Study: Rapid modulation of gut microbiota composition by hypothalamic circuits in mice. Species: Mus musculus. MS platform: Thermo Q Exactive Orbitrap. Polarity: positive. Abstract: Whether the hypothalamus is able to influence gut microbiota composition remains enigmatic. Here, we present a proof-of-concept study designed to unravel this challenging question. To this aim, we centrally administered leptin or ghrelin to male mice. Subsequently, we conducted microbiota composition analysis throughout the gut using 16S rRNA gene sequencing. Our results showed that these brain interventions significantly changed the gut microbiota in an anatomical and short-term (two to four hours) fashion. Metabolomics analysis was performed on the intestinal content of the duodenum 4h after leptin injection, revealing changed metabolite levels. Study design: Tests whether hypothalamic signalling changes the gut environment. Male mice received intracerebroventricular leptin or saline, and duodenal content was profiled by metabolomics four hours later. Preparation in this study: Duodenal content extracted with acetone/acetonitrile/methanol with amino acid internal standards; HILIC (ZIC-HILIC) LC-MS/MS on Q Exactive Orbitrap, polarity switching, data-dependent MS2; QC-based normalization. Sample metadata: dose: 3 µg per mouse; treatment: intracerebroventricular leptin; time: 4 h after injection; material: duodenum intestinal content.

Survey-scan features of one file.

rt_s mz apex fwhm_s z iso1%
821 387.2709 5.8e5 13 - -
821 79.0291 5.7e5 71 1 5
821 524.8006 2.3e5 13 - -
821 138.0581 2.1e5 16 - -
821 608.0880 1.5e5 10 - -
821 81.0422 1.4e5 45 - -
821 625.1145 1.3e5 13 - -
821 451.2662 9.0e4 13 - -
821 416.2860 6.1e4 42 - -
821 145.1084 3.1e4 42 - -
824 124.1000 1.7e6 13 - -
824 62.0603 1.3e6 55 - -
824 72.0808 1.3e6 74 1 4
824 227.1249 9.9e5 61 1 10
824 94.0620 6.9e5 13 1 6
824 132.0967 3.1e5 16 - -
824 150.0762 2.6e5 13 - -
824 542.0682 2.6e5 16 - -
824 517.3341 1.9e5 13 - -
824 456.3176 1.6e5 23 - -
824 92.0592 1.5e5 13 - -
824 133.0990 1.3e5 16 - -
824 118.0818 1.2e5 32 - -
824 132.0612 1.0e5 16 - -
824 302.2182 8.3e4 29 - -
824 214.2528 7.7e4 148 - -
824 348.1508 7.7e4 20 - -
824 123.0973 7.2e4 36 - -
824 115.0725 7.2e4 49 - -
824 133.1076 6.5e4 32 - -
824 92.0368 6.0e4 218 - -
824 458.3079 5.4e4 19 - -
824 134.1086 5.2e4 23 - -
824 105.0740 4.9e4 49 - -
824 132.1125 4.5e4 13 - -
824 502.4969 4.3e4 58 - -
827 261.1190 7.5e5 13 - -
827 220.0926 3.4e5 13 - -
827 70.0652 3.1e5 90 - -
827 283.1011 2.8e5 13 - -
827 437.2503 2.4e5 19 1 24
827 372.2237 2.3e5 19 - -
827 114.0340 2.2e5 52 - -
827 83.0403 2.1e5 55 - -
827 345.2492 1.7e5 23 - -
827 430.3021 9.3e4 23 - -
827 204.0866 7.9e4 74 - -
827 124.0587 7.3e4 389 - -
827 324.0588 7.3e4 20 - -
827 613.3425 6.5e4 16 - -
827 135.0915 4.5e4 167 - -
827 185.0920 3.4e4 36 - -
830 329.1928 2.3e5 16 - -
830 291.1295 6.3e4 29 - -
830 166.0933 4.3e4 29 - -
834 374.1820 1.2e5 13 - -
834 90.0521 1.1e5 19 - -
834 152.0220 7.7e4 61 - -
837 193.0819 1.4e6 13 - -
837 234.1083 1.0e6 13 - -
837 114.0621 5.7e5 49 - -
837 256.0901 2.7e5 13 - -
837 190.0822 1.5e5 13 - -
837 294.1291 9.6e4 19 - -
837 560.3186 7.8e4 26 - -
837 351.6999 5.8e4 19 - -
837 223.9882 5.5e4 55 - -
837 127.0614 3.4e4 100 - -
840 245.1857 1.1e6 13 1 12
840 79.9898 8.0e5 29 - -
840 303.1448 3.7e5 13 - -
840 387.2710 3.1e5 16 - -
840 114.0983 1.8e5 42 - -
840 181.9881 1.5e5 58 - -
840 360.1659 6.3e4 23 - -
840 411.2347 6.2e4 26 - -
840 126.1277 4.5e4 39 - -
840 419.1876 4.4e4 13 - -
840 138.0662 4.1e4 55 - -
840 538.2976 3.2e4 19 - -
843 425.2504 2.2e5 19 - -
843 513.3390 3.9e4 16 - -
847 359.2648 6.9e5 19 1 22
847 132.0655 3.9e5 29 - -
847 334.6624 1.8e5 13 - -
847 391.2362 1.3e5 19 - -
847 331.2334 8.5e4 29 - -
847 114.1275 7.2e4 19 - -
847 139.0946 6.7e4 167 - -
847 470.3085 6.2e4 13 - -
847 123.9408 5.4e4 49 - -
847 426.3208 5.2e4 23 - -
847 210.1124 4.7e4 23 - -
847 462.2726 3.9e4 23 - -
847 222.1487 3.9e4 36 - -
847 124.0870 3.5e4 42 - -
847 166.1227 3.4e4 61 - -
847 114.0795 3.4e4 48 - -
847 124.0427 3.1e4 19 - -
850 220.0926 3.2e5 13 - -
850 363.2053 1.0e5 13 - -
850 614.8422 8.6e4 13 2 80
850 242.0744 8.4e4 13 - -
850 460.3125 7.6e4 23 - -
850 175.9543 3.6e4 36 - -
853 114.0329 1.7e5 16 - -
853 75.0571 1.3e5 16 - -
853 90.9766 1.2e5 55 - -
853 417.2452 1.1e5 13 - -
853 140.0817 1.0e5 341 - -
853 456.2923 8.5e4 23 - -
853 209.9460 7.8e4 45 - -
853 441.2450 6.9e4 23 - -
853 123.0994 5.3e4 52 - -
853 112.0758 4.7e4 55 - -
853 361.2077 4.7e4 13 - -
853 78.0459 4.0e4 71 - -
853 181.1334 3.1e4 23 - -
856 141.1134 8.9e5 68 - -
856 136.0481 4.8e5 61 - -
856 301.1866 3.5e5 13 - -
856 107.9669 2.9e5 45 - -
856 370.2080 2.3e5 16 - -
856 231.1700 1.6e5 19 - -
856 148.9934 8.2e4 52 - -
856 158.9640 7.8e4 49 - -
856 142.0263 7.4e4 106 - -
856 378.1615 7.4e4 13 - -
856 486.3029 6.9e4 26 - -
856 199.9751 5.7e4 42 - -
856 142.9479 5.6e4 45 - -
856 442.2764 5.4e4 23 - -
856 142.9384 5.1e4 39 - -
856 632.3379 5.0e4 23 - -
856 190.1437 4.9e4 119 - -
856 476.3060 4.5e4 49 - -
856 155.0750 4.0e4 64 - -
856 192.9444 3.7e4 19 - -
860 342.1556 4.5e5 16 - -
860 373.2554 1.7e5 13 - -
860 345.2490 1.2e5 13 - -
860 475.7764 8.0e4 23 - -
860 467.2603 6.3e4 16 - -
860 80.9479 6.1e4 49 - -
860 204.1229 4.4e4 48 - -
860 310.3099 4.2e4 45 - -
860 154.9901 3.8e4 49 - -
863 379.2045 1.3e5 13 - -
863 274.2120 6.6e4 29 - -
866 62.0603 1.3e6 151 - -
866 269.1605 8.3e5 13 - -
866 340.1975 5.8e5 13 1 14
866 76.0757 2.5e5 746 - -
866 533.3278 1.8e5 19 - -
866 166.0935 7.4e4 26 - -
866 219.1339 4.7e4 49 - -
866 89.1073 4.0e4 16 - -
866 669.2924 3.9e4 16 - -
866 164.1070 3.7e4 51 - -
869 287.1169 1.5e6 13 - -
869 359.2397 2.7e5 13 - -
869 326.1817 1.3e5 16 - -
869 186.9809 6.0e4 58 - -
872 79.9897 7.7e5 26 - -
872 225.1229 8.7e4 16 - -
872 786.5986 8.4e4 113 - -
872 95.0239 3.4e4 32 - -
872 100.0504 3.3e4 26 - -
876 184.0624 7.7e5 19 - -
876 83.0578 5.1e5 32 - -
876 114.0624 5.0e5 100 - -
876 184.0868 3.8e5 13 - -
876 245.1856 2.9e5 16 - -
876 184.0573 1.8e5 19 - -
876 132.0966 1.7e5 38 - -
876 561.1959 1.5e5 13 - -
876 469.6628 1.3e5 19 - -
876 485.6311 1.1e5 13 - -
876 184.0967 1.1e5 13 - -
876 184.0525 1.1e5 13 - -
876 140.0106 8.2e4 16 - -
876 405.0927 7.6e4 16 - -
876 172.1331 5.1e4 77 - -
876 172.1525 4.1e4 71 - -
876 302.1658 4.1e4 38 - -
876 145.0970 4.0e4 45 - -
876 159.1239 3.6e4 48 - -
876 90.0321 3.6e4 38 - -
876 166.0974 3.5e4 54 - -
876 174.1237 3.4e4 58 - -
879 389.1206 9.4e5 22 1 10
879 297.1317 7.3e5 22 1 10
879 124.9997 7.0e5 16 - -
879 185.0706 6.8e5 19 - -
879 222.0289 6.8e5 19 - -
879 79.0291 5.2e5 276 - -
879 67.0418 4.4e5 160 - -
879 572.1875 2.6e5 16 - -
879 98.9836 2.1e5 19 - -
879 166.0263 2.0e5 16 - -
879 81.0464 1.7e5 16 - -
879 302.5653 1.6e5 16 - -
879 394.0982 1.4e5 16 - -
879 180.0863 1.3e5 19 - -
879 91.7833 1.1e5 13 - -
879 297.5879 9.7e4 19 - -
879 770.8456 7.2e4 16 - -
879 441.1753 7.1e4 16 - -
879 283.9975 7.0e4 22 - -
879 80.9728 6.7e4 19 - -
879 286.5970 5.6e4 22 - -
879 115.0725 5.4e4 26 - -
879 224.0272 5.3e4 13 - -
879 377.2208 5.1e4 22 - -
879 698.3854 4.9e4 32 - -
879 174.1276 4.8e4 138 - -
879 209.0919 4.1e4 93 - -
882 124.1000 1.6e6 13 - -
882 104.0706 1.6e6 119 - -
882 184.0665 1.3e6 19 - -
882 91.0582 1.2e6 13 1 12
882 86.0964 1.2e6 16 - -
882 94.0620 7.4e5 13 - -
882 278.1600 4.4e5 13 - -
882 61.0399 4.2e5 225 - -
882 150.0760 2.5e5 13 - -
882 184.0600 2.5e5 16 - -
882 83.0809 2.0e5 25 - -
882 138.1156 1.9e5 26 - -
882 117.0657 1.8e5 32 - -
882 133.0989 1.6e5 16 - -
882 92.1102 1.4e5 19 - -
882 110.0201 1.4e5 38 - -
882 90.0780 1.1e5 29 - -
882 480.6548 1.0e5 19 - -
882 474.2660 1.0e5 13 - -
882 143.1178 9.8e4 77 - -
882 252.1439 5.7e4 51 - -
882 117.1023 5.0e4 231 - -
882 117.0676 4.9e4 45 - -
882 109.0761 4.6e4 122 - -
882 146.1652 4.3e4 74 - -
882 85.0761 4.1e4 61 - -
882 267.1714 4.0e4 32 - -
882 153.1021 3.7e4 38 - -
882 156.1131 3.7e4 16 - -
882 151.0865 3.6e4 74 - -
885 114.0629 5.4e5 41 - -
885 83.0579 4.6e5 48 - -
885 428.2862 2.4e5 16 - -
885 214.6468 1.2e5 13 - -
885 229.1545 1.0e5 19 - -
885 155.0814 8.1e4 199 - -
885 114.0761 6.8e4 77 - -
885 152.0818 6.2e4 113 - -
885 183.0845 5.4e4 84 - -
885 136.0426 5.2e4 119 - -
885 159.1128 4.9e4 119 - -
885 782.5676 4.4e4 41 - -
885 402.2703 4.4e4 77 - -
888 269.1604 8.0e5 13 - -
888 227.6547 1.2e5 22 - -
888 383.2031 8.8e4 16 - -
888 505.2528 8.6e4 16 - -
888 458.2966 6.0e4 16 - -
888 325.0243 5.5e4 25 - -
888 352.1975 4.4e4 22 - -
888 156.1018 4.2e4 305 - -
892 154.1337 2.0e5 13 - -
892 454.3020 1.1e5 16 - -
892 438.2104 8.3e4 13 - -
892 487.0879 6.3e4 22 - -
892 423.2340 5.9e4 16 - -
892 228.0369 3.4e4 25 - -
895 331.2334 5.6e5 16 1 16
895 356.1922 2.3e5 13 - -
895 385.2551 1.0e5 48 - -
895 373.2551 8.1e4 13 - -
895 432.2804 7.8e4 128 - -
895 92.0022 6.3e4 25 - -
895 453.2448 4.9e4 13 - -
898 374.2392 4.8e5 13 - -
898 395.2282 3.1e5 10 - -
898 365.2178 2.9e5 13 - -
898 326.0042 6.2e4 29 - -
898 465.1059 5.4e4 35 - -
898 132.1129 4.0e4 83 - -
901 304.0221 3.2e5 19 - -
901 634.3219 2.0e5 16 - -
901 317.6644 1.9e5 13 - -
901 457.2399 1.4e5 13 - -
901 299.0667 9.4e4 13 - -
901 271.0742 4.5e4 26 - -
901 787.6016 4.1e4 35 - -
904 132.0767 1.4e6 32 - -
904 144.9821 1.3e6 209 - -
904 262.0502 1.0e6 13 - -
904 157.0607 8.0e5 19 1 7
904 141.1133 7.8e5 19 - -
904 258.1097 5.2e5 16 - -
904 169.0606 3.7e5 19 - -
904 133.0277 3.0e5 13 - -
904 252.9767 1.9e5 13 - -
904 137.9831 1.4e5 19 - -
904 171.0762 1.0e5 42 - -
904 192.1018 1.0e5 35 - -
904 217.1544 8.2e4 29 - -
904 276.9641 6.2e4 13 - -
904 175.1161 6.0e4 32 - -
904 219.1337 5.7e4 32 - -
904 234.9466 5.6e4 23 - -
904 423.9710 4.0e4 13 - -
904 167.0834 4.0e4 26 - -
904 103.0542 3.7e4 45 - -
904 142.0611 3.3e4 16 - -
904 388.3047 3.0e4 32 - -
908 197.1031 3.3e5 13 - -
908 186.1361 3.0e5 13 - -
908 322.2120 1.5e5 13 - -
908 142.9385 1.2e5 32 - -
908 371.2648 1.1e5 13 - -
908 244.0234 7.8e4 26 - -
908 183.9650 7.7e4 42 - -
908 345.2238 7.5e4 35 - -
908 202.9969 6.9e4 23 - -
908 389.2355 6.1e4 19 - -
908 343.2332 5.5e4 13 - -
908 171.1127 3.7e4 58 - -
908 188.1281 3.2e4 87 - -
911 104.0705 9.5e5 10 - -
911 294.1807 8.5e5 13 1 14
911 361.2441 2.2e5 16 - -
911 70.0652 2.1e5 19 - -
911 389.2498 1.6e5 13 - -
911 556.8027 7.4e4 13 - -
911 115.0725 6.3e4 35 - -
911 565.3085 4.9e4 19 - -
914 74.0601 1.7e6 83 - -
914 227.1136 4.1e5 19 - -
914 121.0648 3.6e5 225 - -
914 361.1976 2.3e5 13 - -
914 345.2490 2.2e5 13 - -
914 317.2179 2.1e5 13 - -
914 357.2491 1.3e5 42 - -
914 114.0554 9.6e4 32 - -
914 149.0743 6.8e4 64 - -
914 155.0750 5.5e4 23 - -
914 123.0996 4.7e4 241 - -
914 111.0442 4.6e4 58 - -
914 138.0581 4.0e4 90 - -
914 427.2293 3.8e4 26 - -
914 181.0719 3.5e4 32 - -
914 147.1153 3.4e4 51 - -
914 185.0918 3.1e4 35 - -
917 123.0552 9.3e5 99 - -
917 88.0757 9.2e5 86 - -
917 227.1248 8.5e5 83 - -
917 141.1134 8.3e5 23 - -
917 72.0808 7.1e5 32 - -
917 94.0620 5.2e5 13 - -
917 192.0616 3.4e5 58 1 11
917 132.1072 2.0e5 19 - -
917 150.0759 2.0e5 13 - -
917 132.1062 1.7e5 23 - -
917 397.2190 1.4e5 16 - -
917 92.0591 1.3e5 13 - -
917 90.0576 1.3e5 29 - -
917 418.2653 7.6e4 10 - -
917 173.1283 7.3e4 26 - -
917 90.0319 6.8e4 29 - -
917 132.0612 6.3e4 77 - -
917 344.2274 6.1e4 45 - -
917 139.9878 4.9e4 141 - -
917 154.0861 4.3e4 331 - -
917 158.1539 4.2e4 254 - -
917 118.0748 4.1e4 70 - -
917 158.9123 3.9e4 19 - -
917 119.0832 3.8e4 29 - -
917 172.1330 3.6e4 38 - -
917 154.0973 3.5e4 58 - -
917 113.1073 3.5e4 16 - -
917 164.1069 3.5e4 38 - -
917 402.2454 3.3e4 16 - -
917 83.0700 3.2e4 35 - -
920 319.1397 1.6e6 16 1 13
920 104.0706 1.0e6 48 - -
920 240.1704 6.8e5 16 - -
920 326.1819 4.1e5 13 - -
920 359.2397 2.0e5 19 - -
920 188.1392 1.6e5 19 - -
920 81.0472 1.2e5 54 - -
920 110.0082 9.9e4 58 - -
920 123.0401 8.8e4 55 - -
920 167.0484 8.1e4 71 - -
920 102.1277 5.8e4 241 - -
920 164.0668 5.8e4 38 - -
920 114.0814 3.6e4 80 - -
920 164.9204 3.5e4 48 - -
920 85.0606 3.4e4 35 - -
920 318.2995 3.2e4 51 - -
